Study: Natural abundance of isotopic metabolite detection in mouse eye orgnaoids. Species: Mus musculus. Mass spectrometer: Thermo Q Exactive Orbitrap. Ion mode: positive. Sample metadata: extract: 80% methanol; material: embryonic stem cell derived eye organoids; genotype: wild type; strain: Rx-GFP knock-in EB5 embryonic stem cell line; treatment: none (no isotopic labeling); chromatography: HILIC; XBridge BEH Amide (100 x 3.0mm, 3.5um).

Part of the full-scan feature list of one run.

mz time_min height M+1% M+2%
129.1385 2.10 5.0e5 - -
126.0912 2.19 4.4e4 - -
201.1019 2.25 5.3e4 - -
166.0544 2.27 2.9e5 - -
160.1152 2.33 5.4e5 - -
332.3305 2.33 4.2e5 - -
132.0841 2.33 1.1e5 - -
133.0687 2.33 9.0e4 - -
124.0755 2.33 7.4e4 - -
158.0996 2.33 5.8e4 - -
192.0871 2.33 5.7e4 - -
244.2268 2.33 5.0e4 - -
129.0737 2.33 4.7e4 - -
131.1084 2.33 4.1e4 - -
291.6394 2.33 4.1e4 - -
82.9972 2.33 4.0e4 - -
202.1639 2.33 3.5e4 - -
173.1468 2.33 3.3e4 - -
140.0016 2.36 2.8e5 - -
195.1126 2.36 7.2e4 - -
175.1439 2.36 7.2e4 - -
230.1954 2.36 6.2e4 - -
185.0211 2.36 5.2e4 - -
186.1225 2.36 4.8e4 - -
186.0428 2.36 4.6e4 - -
405.9903 2.36 4.6e4 - -
159.1682 2.36 4.3e4 - -
241.1737 2.36 4.3e4 - -
197.1758 2.36 3.7e4 - -
141.0850 2.36 3.6e4 - -
139.0178 2.36 3.5e4 - -
215.2227 2.39 4.9e5 - -
83.0630 2.39 9.2e4 - -
195.1489 2.39 7.5e4 - -
209.1645 2.39 6.5e4 - -
144.1307 2.39 4.0e4 - -
116.0748 2.39 3.7e4 - -
165.0600 2.44 3.9e4 - -
279.2538 2.44 3.6e4 - -
198.1227 2.50 3.4e4 - -
